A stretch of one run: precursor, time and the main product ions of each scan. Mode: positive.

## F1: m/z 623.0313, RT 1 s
125.988:4
274.930:5
287.946:4
289.943:7
329.953:6
331.950:11
351.959:11
353.952:4
373.960:4
393.969:22
411.978:4
413.976:17
415.973:20
455.987:22
457.985:7
475.993:21
477.990:44
478.984:6
540.006:100
541.003:10
558.018:32
623.031:98

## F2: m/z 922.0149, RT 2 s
789.929:4
790.974:4
922.017:100

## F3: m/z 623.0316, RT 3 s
269.937:6
287.944:5
289.943:9
290.921:5
329.959:5
331.953:11
333.948:5
351.958:7
371.970:5
393.969:22
413.975:12
415.971:13
416.962:5
455.989:22
457.983:7
475.997:22
477.990:40
478.982:6
540.004:95
541.010:12
558.016:34
623.032:100

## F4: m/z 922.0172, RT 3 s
677.972:5
727.322:4
790.006:5
791.003:5
922.017:100

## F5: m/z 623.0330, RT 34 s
125.990:6
204.971:5
287.944:4
289.940:7
329.957:5
331.952:15
333.952:5
351.958:8
353.959:6
373.960:4
393.972:24
395.965:4
413.976:14
415.972:16
455.986:19
457.982:9
475.994:26
477.989:33
540.005:100
541.008:14
558.015:37
623.033:84

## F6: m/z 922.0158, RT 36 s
168.060:4
175.120:4
258.112:5
355.080:5
545.078:4
547.340:5
678.014:4
749.733:5
922.014:100

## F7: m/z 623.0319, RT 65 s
269.935:4
289.944:8
329.957:5
331.953:13
333.950:5
351.959:9
353.954:6
354.938:4
391.974:6
393.971:23
395.966:5
413.976:15
415.970:19
455.986:21
457.977:6
475.992:26
477.989:45
478.995:5
540.007:100
541.009:12
558.017:33
623.032:91

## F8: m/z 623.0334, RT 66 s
269.937:4
287.946:5
289.944:5
290.926:6
291.939:5
329.953:4
331.951:15
351.955:8
353.954:6
393.969:22
395.964:5
413.976:14
415.969:14
416.956:5
455.988:23
457.987:4
475.995:23
477.988:35
540.005:100
541.007:8
558.015:31
623.033:79

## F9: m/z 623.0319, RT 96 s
287.943:5
289.941:8
290.932:6
291.935:5
331.953:13
333.949:5
351.956:10
353.948:5
373.966:6
393.971:26
395.958:6
413.977:16
415.972:14
455.989:18
457.989:7
475.993:22
477.990:39
478.991:6
540.007:100
541.011:12
558.016:35
623.033:91

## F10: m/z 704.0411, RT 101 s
338.065:6
541.998:5
602.005:14
644.016:100
644.843:5
645.018:16

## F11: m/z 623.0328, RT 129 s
269.938:6
287.945:6
289.939:7
290.926:6
291.934:5
311.946:5
331.955:13
333.950:6
351.959:9
393.968:23
395.966:6
413.977:15
415.960:15
455.986:19
457.986:7
475.991:23
477.987:38
478.987:7
540.006:100
541.001:11
558.017:36
623.032:85

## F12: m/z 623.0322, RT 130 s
204.971:4
287.947:5
289.942:8
291.934:5
331.953:15
333.946:5
351.956:8
373.966:5
391.973:5
393.969:21
413.977:14
415.971:11
455.986:21
457.988:9
475.993:26
477.989:40
478.983:5
540.006:100
541.013:13
558.016:30
559.015:6
623.031:96

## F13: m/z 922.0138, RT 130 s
677.996:4
789.975:4
922.013:100

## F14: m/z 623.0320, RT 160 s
269.938:5
287.948:6
289.945:7
331.953:16
333.945:5
351.962:9
353.952:7
373.964:6
393.970:24
395.966:6
413.974:13
415.972:17
416.963:5
455.984:26
457.980:6
475.995:22
477.988:40
478.976:6
540.004:95
541.008:13
558.018:41
623.033:100

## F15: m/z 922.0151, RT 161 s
146.053:4
226.034:6
298.979:3
299.137:3
301.072:98
302.073:15
303.065:14
322.850:4
621.762:5
644.016:8
790.022:6
922.006:100

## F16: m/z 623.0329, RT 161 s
269.936:5
289.938:5
329.950:4
331.953:15
333.948:5
351.959:10
353.955:7
373.965:4
393.969:25
395.969:4
413.974:16
415.972:15
455.987:19
457.985:5
475.990:23
477.989:41
478.992:5
540.005:100
541.010:12
558.021:29
559.025:4
623.031:85

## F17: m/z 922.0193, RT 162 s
147.056:4
301.072:94
302.074:17
303.056:8
303.085:7
644.000:6
785.297:4
922.017:100

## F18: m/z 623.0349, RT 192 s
269.937:5
287.948:5
289.943:8
329.959:6
331.953:12
351.961:12
352.943:5
353.954:5
373.961:5
393.970:26
395.966:6
413.978:18
415.975:15
455.987:22
457.976:9
475.994:23
477.989:48
478.979:6
540.007:100
541.008:14
558.019:30
623.032:86

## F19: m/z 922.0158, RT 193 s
384.205:5
496.927:4
565.978:5
573.495:5
619.569:5
621.668:5
629.823:5
904.702:4
922.018:100

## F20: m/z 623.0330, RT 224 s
287.945:5
289.945:7
331.952:16
333.946:5
351.959:10
353.946:5
371.967:6
373.959:6
391.972:6
393.968:25
413.976:17
415.971:18
455.987:18
457.990:6
475.992:27
477.990:44
478.982:6
494.000:5
540.005:100
541.009:12
558.018:35
623.035:98

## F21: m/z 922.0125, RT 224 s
104.109:3
556.227:5
624.298:3
678.898:4
746.656:4
789.997:10
922.019:100

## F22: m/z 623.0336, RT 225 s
125.993:5
287.947:5
289.944:7
290.934:5
291.939:5
331.953:11
333.952:5
351.961:11
353.956:5
391.979:5
393.971:22
413.980:17
415.967:13
455.988:18
457.986:8
475.993:26
477.984:36
539.902:6
540.007:100
541.009:12
558.017:30
623.031:92

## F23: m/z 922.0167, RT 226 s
210.104:5
346.046:5
513.237:5
574.251:6
576.265:5
599.044:5
714.122:5
922.018:100

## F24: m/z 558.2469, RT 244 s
185.137:1
187.069:1
199.138:1
213.152:1
255.219:2
290.221:1
312.243:1
501.265:2
502.233:2
522.169:2
522.234:2
523.212:4
534.127:2
534.210:3
535.227:3
537.231:1
538.243:2
540.242:2
541.239:1
555.194:1
555.239:2
558.246:100

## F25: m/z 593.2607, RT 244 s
184.073:11
254.002:4
445.228:5
534.170:6
534.225:18
535.215:8
552.130:3
552.235:34
553.238:11
554.245:6
558.259:3
570.114:5
570.243:100
571.250:30
572.218:5
572.254:9
588.252:10
589.247:5
593.254:6

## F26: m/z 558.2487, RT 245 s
110.070:3
125.071:3
132.082:3
140.066:2
161.126:2
169.979:2
175.145:2
182.097:2
197.114:2
233.155:2
237.058:3
252.164:2
256.214:3
293.218:3
369.247:2
443.191:2
460.242:3
500.180:3
522.227:4
556.742:2
558.247:100

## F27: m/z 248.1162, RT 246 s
94.997:3
109.043:4
115.074:3
122.990:4
123.021:100
124.027:4
129.052:3
132.044:3
133.096:4
145.954:3
164.085:4
210.923:4
213.067:6
213.091:11
214.096:4
228.091:5
228.119:5
232.088:18
233.096:6
248.114:21

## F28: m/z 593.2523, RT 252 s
184.046:4
184.072:12
255.176:4
337.258:4
340.187:5
353.251:5
480.246:3
534.209:6
536.245:4
552.141:4
552.215:21
553.180:5
553.234:10
554.241:4
570.149:19
570.238:100
571.244:27
572.165:5
572.240:15
574.251:4
588.246:21
589.237:4

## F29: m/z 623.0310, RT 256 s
125.990:4
287.947:4
289.942:5
331.953:12
351.959:8
352.945:4
353.954:5
373.965:5
393.969:21
395.966:5
413.976:15
415.968:14
455.989:20
457.982:7
475.992:20
477.988:41
478.984:5
540.006:98
541.010:12
558.018:35
623.031:100

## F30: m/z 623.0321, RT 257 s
269.937:5
287.947:4
289.940:8
291.938:5
329.958:4
331.953:11
351.957:7
353.954:6
373.964:4
393.970:22
413.976:14
415.970:12
455.987:18
457.980:5
475.993:23
477.989:38
478.982:5
540.006:95
541.008:11
558.017:32
559.022:4
623.031:100

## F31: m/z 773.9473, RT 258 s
208.062:23
337.251:25
338.252:6
462.266:100
463.269:30
464.265:9
480.276:15
481.279:6
498.288:25
499.291:8
516.297:38
517.302:11
518.298:4

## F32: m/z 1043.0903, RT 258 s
462.266:32
463.270:10
480.275:10
481.277:3
498.287:22
499.290:6
516.301:54
517.300:16
518.288:7
520.273:7
538.279:100
539.284:30
540.277:8
641.314:3
928.557:3
1031.596:21
1032.594:10
1033.593:5

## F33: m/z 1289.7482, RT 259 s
462.266:20
463.268:5
480.278:12
481.274:3
498.287:20
499.293:6
516.299:100
517.299:26
518.307:11
641.316:4
906.584:4
1031.416:6
1031.592:92
1032.598:53
1033.600:28
1034.577:9

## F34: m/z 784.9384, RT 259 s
148.002:7
208.063:21
337.252:24
338.249:7
413.263:10
431.275:8
462.266:90
463.265:24
464.269:10
480.276:12
481.279:3
484.250:4
498.288:19
499.286:6
502.261:10
516.296:30
517.298:11
520.270:20
521.265:5
538.280:100
539.284:31
540.284:9

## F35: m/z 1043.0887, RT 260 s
462.265:32
463.267:9
480.270:7
481.281:3
498.288:19
499.292:5
516.299:59
517.302:16
518.294:8
520.267:7
538.279:100
539.284:28
540.285:7
928.543:4
1031.588:15
1032.595:10
1033.613:3

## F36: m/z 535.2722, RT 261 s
126.020:17
148.002:90
208.062:69
213.161:9
319.239:12
337.253:69
338.255:20
359.234:12
377.232:9
395.254:18
413.264:79
431.275:53
462.266:100
463.266:35
464.272:10
484.249:85
500.212:52
501.219:15
502.257:71
518.225:36
519.228:10
520.265:34

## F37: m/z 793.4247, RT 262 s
208.063:22
337.251:30
338.252:6
413.265:8
462.266:100
463.270:29
464.259:6
480.276:12
481.282:5
498.287:15
500.217:14
502.259:7
516.296:19
517.300:9
518.238:5
520.209:4
520.264:12
538.283:52
539.281:20
540.277:5
560.260:24
561.272:6

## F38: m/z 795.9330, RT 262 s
148.004:7
208.062:30
337.250:27
338.251:5
413.265:10
431.277:9
462.267:100
463.263:31
464.272:8
480.274:12
481.281:8
498.285:25
500.210:11
502.263:6
516.297:22
520.269:19
536.230:5
538.281:73
539.283:21
560.264:55
561.268:13
562.272:8

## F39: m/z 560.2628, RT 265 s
126.019:3
145.098:3
211.141:2
252.112:2
305.266:2
319.253:2
322.268:2
337.239:4
342.060:2
355.198:2
413.217:2
431.270:4
465.276:2
504.208:2
518.231:4
522.218:4
524.229:6
525.232:2
542.259:4
554.219:2
558.227:2
560.263:100

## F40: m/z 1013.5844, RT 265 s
208.062:15
337.250:22
338.255:7
353.225:4
462.265:100
463.269:31
464.270:10
480.277:18
481.277:6
498.292:22
499.284:5
516.297:38
517.305:9
518.294:5
520.271:5
521.250:3
542.251:3
560.262:8
561.256:5

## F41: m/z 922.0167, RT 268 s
208.000:4
353.213:5
462.268:4
508.212:4
536.236:5
560.215:9
560.272:13
572.235:6
646.864:4
922.015:100

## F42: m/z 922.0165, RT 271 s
135.079:6
138.073:6
462.263:7
484.170:5
560.223:8
560.269:14
572.262:6
794.159:6
821.685:5
922.018:100

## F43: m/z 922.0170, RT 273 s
115.070:6
137.091:6
233.105:5
242.947:5
317.169:5
462.263:13
560.274:7
561.275:8
576.133:5
922.012:100

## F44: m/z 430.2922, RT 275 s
98.084:3
158.079:4
183.117:3
189.133:3
189.168:5
199.071:3
207.168:3
319.248:3
321.244:3
428.260:4
428.302:7
430.287:100

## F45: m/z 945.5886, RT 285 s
201.163:5
208.062:4
335.234:5
339.268:6
353.229:7
371.247:3
446.284:19
447.290:8
464.281:100
465.233:5
465.284:30
466.274:8
482.299:9
544.279:6

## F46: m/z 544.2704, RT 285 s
165.013:2
175.154:2
189.131:2
213.162:2
226.988:2
316.181:2
324.166:2
450.371:2
468.276:2
524.233:2
526.206:2
528.244:2
542.249:4
544.265:100

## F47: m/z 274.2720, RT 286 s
102.087:6
106.085:9
109.097:5
110.091:4
111.062:4
123.079:4
127.068:4
185.125:4
195.138:9
197.140:4
230.247:12
256.265:26
274.270:100

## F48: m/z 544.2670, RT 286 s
117.072:2
126.024:1
140.066:2
149.990:2
175.110:1
204.033:1
211.140:2
225.155:1
278.093:2
503.233:1
508.240:2
526.246:2
538.246:1
539.273:1
542.223:2
544.270:100

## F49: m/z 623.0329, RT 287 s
125.990:5
247.935:5
289.938:6
290.927:6
291.936:5
309.955:4
329.954:5
331.952:11
333.954:5
351.958:7
353.956:5
393.969:28
413.976:16
415.969:13
455.988:17
457.984:9
475.991:23
477.989:34
540.006:100
541.009:13
558.017:28
623.033:87

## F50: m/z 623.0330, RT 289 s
247.931:6
248.980:5
269.934:5
287.947:5
289.941:9
291.930:5
329.957:7
331.953:15
351.957:11
353.955:6
393.968:26
413.971:17
415.974:19
455.987:23
457.989:7
475.991:22
477.990:36
478.984:6
540.006:100
541.012:12
558.015:35
623.032:88

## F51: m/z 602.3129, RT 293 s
123.075:3
184.069:6
186.134:2
217.038:2
259.212:2
361.263:2
454.263:2
489.212:2
535.072:2
544.257:5
546.278:2
556.252:2
600.266:4
600.316:7
602.312:100

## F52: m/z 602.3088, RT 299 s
120.079:2
161.130:2
166.051:2
169.981:5
187.087:2
195.975:2
226.011:8
271.152:2
298.010:2
318.900:2
341.289:2
405.224:2
544.285:2
545.261:2
566.252:2
566.294:2
596.307:2
597.309:2
599.316:2
600.195:2
600.293:26
602.310:100

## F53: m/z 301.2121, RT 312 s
106.090:79
111.076:35
129.068:59
143.079:42
197.139:60
284.296:100
285.297:38
301.213:49

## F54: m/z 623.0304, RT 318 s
125.989:8
269.932:5
289.940:10
290.924:7
329.957:7
331.951:11
349.969:5
351.959:15
353.957:8
373.961:6
393.969:19
413.977:14
415.967:14
455.988:26
457.980:8
475.992:22
477.986:41
540.007:100
541.007:14
558.018:34
559.017:6
623.033:99

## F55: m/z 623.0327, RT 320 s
125.989:5
287.928:5
287.951:6
289.944:7
291.941:6
311.947:5
329.962:5
331.946:10
351.953:11
353.948:5
393.972:27
395.971:5
413.980:14
415.966:15
455.985:24
457.981:8
475.993:27
477.985:35
540.008:100
540.999:10
558.017:32
623.032:97

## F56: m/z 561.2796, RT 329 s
104.097:4
105.062:7
107.084:6
134.996:8
142.937:100
144.937:6
148.002:31
160.907:5
184.068:9
201.150:5
440.318:5
441.232:4
441.332:20
442.324:5
459.346:6
471.326:5
526.269:6
526.296:8
528.298:20
546.337:7
559.270:11
561.281:60

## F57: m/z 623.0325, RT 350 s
247.928:5
289.943:9
331.951:12
333.956:6
351.953:7
353.954:6
391.968:6
393.967:27
395.961:5
413.977:20
414.967:5
415.972:17
455.984:26
457.984:6
475.997:27
477.984:46
478.980:6
540.004:99
541.012:14
558.016:40
559.023:6
623.031:100

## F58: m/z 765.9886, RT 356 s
104.104:40
184.071:8
459.246:45
460.253:12
496.337:6
518.319:100
519.324:34
520.320:4

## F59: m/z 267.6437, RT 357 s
104.086:13
104.104:31
124.995:14
131.000:8
149.011:23
154.937:7
166.983:8
167.015:8
172.951:9
180.956:10
184.070:100
185.072:13
190.968:18
192.956:9
198.966:18
214.967:6
216.977:51
228.975:18
231.969:9
240.099:7
244.028:10
246.987:13

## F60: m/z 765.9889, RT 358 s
104.104:34
184.069:6
459.249:46
460.248:9
461.263:4
496.337:4
518.321:100
519.236:3
519.322:21
520.324:7

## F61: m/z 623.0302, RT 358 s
287.947:5
289.938:10
290.935:6
291.941:5
329.956:6
331.951:11
351.958:7
352.940:6
353.957:6
393.971:18
395.974:6
413.973:13
415.973:12
455.985:28
457.983:6
475.990:28
477.989:41
478.983:5
540.009:100
541.003:15
558.018:46
623.030:88

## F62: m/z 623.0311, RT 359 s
204.973:7
269.929:7
289.943:5
291.943:9
309.945:6
311.947:6
329.954:6
331.953:15
351.960:10
393.965:20
394.977:5
413.979:16
414.960:5
415.974:17
455.982:27
457.983:6
475.995:23
477.986:41
540.006:100
541.008:15
558.017:35
623.032:97

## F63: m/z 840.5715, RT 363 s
104.105:47
105.097:3
142.935:4
146.971:4
184.065:9
339.292:4
459.244:4
460.245:3
485.125:3
485.262:100
486.213:6
486.264:28
487.253:4
518.319:11
544.334:95
545.267:8
545.343:23
546.335:7

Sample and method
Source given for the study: animalia
Instrument: maXis
Preparation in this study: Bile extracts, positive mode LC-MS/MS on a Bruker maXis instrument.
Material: bile
Method: positive mode LC-MS/MS, maXis
Title: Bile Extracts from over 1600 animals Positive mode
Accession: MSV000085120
